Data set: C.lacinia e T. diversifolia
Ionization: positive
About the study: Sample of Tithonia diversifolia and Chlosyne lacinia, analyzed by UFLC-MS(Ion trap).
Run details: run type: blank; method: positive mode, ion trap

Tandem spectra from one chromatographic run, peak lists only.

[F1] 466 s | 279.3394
peak_mz | 149.1026 | 201.1229 | 205.1376 | 219.1205 | 233.2311
intensity | 85 | 16 | 45 | 100 | 6

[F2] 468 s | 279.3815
peak_mz | 149.1528 | 191.1881 | 201.1224 | 205.0987 | 205.1909 | 219.0786
intensity | 100 | 5 | 15 | 35 | 4 | 74

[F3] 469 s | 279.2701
peak_mz | 149.1306 | 183.1484 | 201.1268 | 205.1301 | 219.1397
intensity | 100 | 3 | 8 | 37 | 89

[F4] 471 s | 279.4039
peak_mz | 149.0943 | 173.0852 | 201.1538 | 205.1649 | 206.0381 | 219.1279 | 223.1714
intensity | 89 | 3 | 21 | 32 | 7 | 100 | 7

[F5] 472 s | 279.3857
peak_mz | 149.1005 | 187.0862 | 201.1188 | 205.1223 | 217.1795 | 219.1332
intensity | 77 | 4 | 14 | 58 | 6 | 100

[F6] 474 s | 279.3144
peak_mz | 149.1198 | 201.0858 | 204.1482 | 205.1573 | 219.1395 | 221.0231 | 237.0856 | 243.1485
intensity | 100 | 5 | 3 | 42 | 94 | 5 | 8 | 3

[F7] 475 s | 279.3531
peak_mz | 149.1352 | 183.1484 | 201.1136 | 205.1347 | 219.1291 | 223.1953 | 243.2722
intensity | 100 | 3 | 5 | 25 | 48 | 4 | 5

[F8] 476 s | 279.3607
peak_mz | 149.0951 | 167.1356 | 201.1242 | 205.0743 | 219.1196
intensity | 100 | 3 | 8 | 25 | 44

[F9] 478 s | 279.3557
peak_mz | 149.1366 | 191.2420 | 201.1266 | 205.1195 | 219.1191 | 223.1439
intensity | 62 | 3 | 17 | 32 | 100 | 4

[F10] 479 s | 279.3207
peak_mz | 149.1290 | 201.1256 | 205.1273 | 219.1623
intensity | 100 | 20 | 49 | 69

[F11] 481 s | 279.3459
peak_mz | 149.1002 | 201.0994 | 205.1709 | 219.1064 | 223.2778 | 243.2539
intensity | 85 | 17 | 41 | 100 | 6 | 4

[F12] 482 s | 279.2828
peak_mz | 149.1200 | 191.2278 | 201.1298 | 205.1291 | 219.1327
intensity | 88 | 5 | 9 | 54 | 100

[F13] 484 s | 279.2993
peak_mz | 149.1194 | 201.0949 | 205.1761 | 219.1251 | 220.1249 | 243.2038
intensity | 78 | 19 | 49 | 100 | 4 | 3

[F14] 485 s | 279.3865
peak_mz | 149.1280 | 201.0972 | 205.1157 | 219.1568
intensity | 100 | 27 | 39 | 100

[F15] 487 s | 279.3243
peak_mz | 149.1341 | 201.0478 | 205.1194 | 219.1273 | 223.2309
intensity | 100 | 4 | 42 | 62 | 4

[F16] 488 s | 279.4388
peak_mz | 149.1293 | 167.0966 | 201.1502 | 205.1376 | 219.1505 | 223.1069
intensity | 100 | 4 | 10 | 48 | 100 | 5

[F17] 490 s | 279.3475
peak_mz | 149.1139 | 200.9790 | 205.1180 | 219.1340 | 223.0859 | 233.0730 | 243.2731 | 261.2698
intensity | 100 | 15 | 58 | 92 | 3 | 9 | 4 | 3

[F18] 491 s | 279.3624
peak_mz | 149.1164 | 191.1072 | 201.1366 | 204.8024 | 205.1363 | 219.1110 | 261.3045
intensity | 65 | 7 | 8 | 10 | 63 | 100 | 3

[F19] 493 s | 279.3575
peak_mz | 149.1251 | 167.0090 | 201.0928 | 205.1587 | 219.1368 | 243.2073
intensity | 82 | 4 | 17 | 36 | 100 | 3

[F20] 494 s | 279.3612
peak_mz | 149.0985 | 165.1480 | 171.1171 | 201.1311 | 204.7895 | 205.1313 | 219.0933 | 223.0557 | 255.8983
intensity | 100 | 4 | 3 | 15 | 8 | 37 | 89 | 4 | 3

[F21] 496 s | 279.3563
peak_mz | 149.1242 | 201.2172 | 205.1487 | 219.1327 | 223.1769
intensity | 70 | 4 | 42 | 100 | 7

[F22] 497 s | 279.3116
peak_mz | 149.1349 | 201.0526 | 205.1721 | 219.1309
intensity | 100 | 9 | 24 | 97

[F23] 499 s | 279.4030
peak_mz | 149.1294 | 191.1017 | 201.0804 | 205.1002 | 219.1056
intensity | 86 | 7 | 6 | 35 | 100

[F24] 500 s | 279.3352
peak_mz | 149.1233 | 191.1477 | 201.1225 | 205.1433 | 219.1267 | 223.2417 | 238.1377
intensity | 89 | 6 | 8 | 59 | 100 | 3 | 4

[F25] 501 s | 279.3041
peak_mz | 149.1093 | 167.0858 | 201.0509 | 204.7701 | 205.1628 | 219.1725
intensity | 64 | 4 | 12 | 8 | 31 | 100

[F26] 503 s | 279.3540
peak_mz | 149.1645 | 205.1088 | 219.1111
intensity | 100 | 36 | 77

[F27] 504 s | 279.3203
peak_mz | 149.0827 | 201.1469 | 205.0903 | 219.1242 | 223.1959 | 261.3296
intensity | 94 | 20 | 54 | 100 | 4 | 5

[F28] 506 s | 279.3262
peak_mz | 149.1227 | 201.0914 | 205.1115 | 205.2525 | 219.1392 | 223.1426 | 258.1215
intensity | 100 | 22 | 56 | 4 | 100 | 10 | 8

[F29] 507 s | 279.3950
peak_mz | 149.1351 | 191.1280 | 201.1475 | 205.1498 | 219.1078 | 223.2575
intensity | 53 | 5 | 12 | 21 | 100 | 3

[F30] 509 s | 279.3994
peak_mz | 149.1078 | 201.1767 | 205.1091 | 219.1339 | 243.1482 | 261.2265
intensity | 100 | 16 | 38 | 67 | 3 | 4

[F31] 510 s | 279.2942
peak_mz | 149.1127 | 201.1514 | 204.8021 | 205.1320 | 219.1350 | 243.1459
intensity | 85 | 9 | 5 | 33 | 100 | 4

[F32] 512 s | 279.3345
peak_mz | 149.1153 | 201.1252 | 205.0918 | 205.2198 | 219.1373 | 238.0536 | 243.2396 | 261.1469
intensity | 78 | 15 | 46 | 3 | 100 | 5 | 4 | 4

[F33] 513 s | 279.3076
peak_mz | 149.0968 | 191.1099 | 201.1270 | 205.1385 | 219.1219 | 220.1171 | 233.0547
intensity | 91 | 4 | 13 | 41 | 100 | 4 | 8

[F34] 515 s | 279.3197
peak_mz | 149.1223 | 201.0848 | 205.1392 | 219.1479
intensity | 100 | 16 | 35 | 80

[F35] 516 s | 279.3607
peak_mz | 149.1475 | 201.1222 | 205.1164 | 219.1377 | 243.2421 | 261.2057
intensity | 94 | 22 | 34 | 100 | 8 | 6

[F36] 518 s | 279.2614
peak_mz | 149.1477 | 201.1385 | 205.0791 | 219.1482
intensity | 100 | 19 | 39 | 96

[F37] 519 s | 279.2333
peak_mz | 149.1122 | 191.1035 | 201.1680 | 205.1064 | 219.1731
intensity | 100 | 3 | 9 | 33 | 71

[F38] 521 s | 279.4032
peak_mz | 149.0963 | 201.0863 | 205.1624 | 219.1211
intensity | 68 | 23 | 30 | 100

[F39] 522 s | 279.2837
peak_mz | 149.1131 | 201.1254 | 204.1191 | 205.1307 | 219.1367
intensity | 79 | 9 | 5 | 24 | 100

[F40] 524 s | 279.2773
peak_mz | 149.1432 | 201.1607 | 205.0972 | 219.1393
intensity | 100 | 12 | 22 | 93

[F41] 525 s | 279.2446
peak_mz | 149.1328 | 201.1251 | 205.1550 | 219.1133 | 261.2846
intensity | 78 | 22 | 28 | 100 | 4

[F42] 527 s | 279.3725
peak_mz | 149.1073 | 201.1721 | 205.1674 | 219.1326 | 251.2348
intensity | 93 | 11 | 42 | 100 | 4

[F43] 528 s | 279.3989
peak_mz | 149.1174 | 201.0815 | 203.2106 | 205.1491 | 207.2108 | 219.1183 | 223.2381
intensity | 100 | 13 | 3 | 39 | 5 | 82 | 3

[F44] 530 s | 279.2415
peak_mz | 149.1352 | 201.0693 | 205.0906 | 205.2397 | 219.1290 | 223.2203 | 243.2106 | 261.1489
intensity | 100 | 18 | 27 | 4 | 71 | 5 | 4 | 5

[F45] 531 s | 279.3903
peak_mz | 149.1283 | 191.0687 | 201.0961 | 205.1796 | 219.1456
intensity | 80 | 4 | 18 | 40 | 100

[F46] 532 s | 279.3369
peak_mz | 149.1248 | 167.0230 | 201.1006 | 205.0978 | 219.1587
intensity | 86 | 3 | 17 | 43 | 100

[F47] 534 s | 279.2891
peak_mz | 149.0901 | 201.0893 | 205.1027 | 209.1168 | 215.2690 | 219.1244 | 223.0863
intensity | 79 | 17 | 50 | 4 | 5 | 100 | 3

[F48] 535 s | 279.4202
peak_mz | 149.0930 | 201.0690 | 205.1810 | 219.1395 | 223.2422
intensity | 54 | 16 | 41 | 100 | 8

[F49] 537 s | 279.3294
peak_mz | 134.1475 | 149.1331 | 201.0900 | 205.1262 | 219.1290
intensity | 4 | 95 | 11 | 77 | 100

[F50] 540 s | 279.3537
peak_mz | 149.1201 | 201.1193 | 205.1249 | 219.1290 | 221.2419 | 223.1156
intensity | 66 | 14 | 29 | 100 | 4 | 4

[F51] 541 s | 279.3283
peak_mz | 149.1004 | 191.1999 | 201.1208 | 205.1185 | 219.1064 | 222.8697 | 223.1920
intensity | 100 | 3 | 11 | 53 | 85 | 3 | 6

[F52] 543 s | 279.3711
peak_mz | 149.1187 | 167.0006 | 201.1653 | 205.1253 | 215.1896 | 219.1423
intensity | 100 | 3 | 20 | 49 | 5 | 95

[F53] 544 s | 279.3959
peak_mz | 137.1481 | 149.1373 | 201.0522 | 205.1371 | 219.1003 | 223.2397
intensity | 5 | 86 | 20 | 37 | 100 | 4

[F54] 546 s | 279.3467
peak_mz | 149.1456 | 163.1793 | 167.1785 | 191.2421 | 201.1177 | 205.1229 | 219.1302 | 233.0898
intensity | 78 | 6 | 5 | 8 | 6 | 57 | 100 | 4

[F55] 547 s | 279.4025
peak_mz | 149.0919 | 167.1297 | 201.0754 | 205.1592 | 219.1193 | 221.1483 | 223.1406
intensity | 78 | 4 | 21 | 41 | 100 | 4 | 5

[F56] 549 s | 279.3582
peak_mz | 149.1332 | 201.1804 | 205.1273 | 219.1371 | 223.1867 | 261.2107
intensity | 53 | 10 | 16 | 100 | 4 | 3

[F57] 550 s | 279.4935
peak_mz | 149.1134 | 201.1139 | 201.9920 | 205.1371 | 206.2110 | 219.1415 | 221.1483 | 223.1328
intensity | 94 | 19 | 4 | 41 | 3 | 100 | 3 | 6

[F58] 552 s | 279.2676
peak_mz | 149.1147 | 201.0840 | 205.1327 | 219.1112 | 223.1616 | 261.3045
intensity | 100 | 15 | 44 | 88 | 7 | 3

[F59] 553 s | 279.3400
peak_mz | 149.0955 | 201.0891 | 205.1597 | 219.1070 | 232.9920
intensity | 60 | 16 | 27 | 100 | 3

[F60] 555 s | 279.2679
peak_mz | 149.1076 | 191.0864 | 201.1406 | 205.1177 | 219.1427 | 223.1284
intensity | 76 | 8 | 8 | 45 | 100 | 7

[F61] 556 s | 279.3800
peak_mz | 149.1060 | 201.1579 | 205.1419 | 219.1340 | 261.1335
intensity | 72 | 9 | 30 | 100 | 4

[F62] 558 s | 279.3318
peak_mz | 106.9298 | 149.1096 | 201.1644 | 205.1410 | 219.1226
intensity | 4 | 67 | 14 | 37 | 100

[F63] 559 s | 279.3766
peak_mz | 149.1157 | 167.1882 | 201.1761 | 205.1357 | 219.1034 | 223.0716
intensity | 100 | 4 | 17 | 36 | 75 | 12
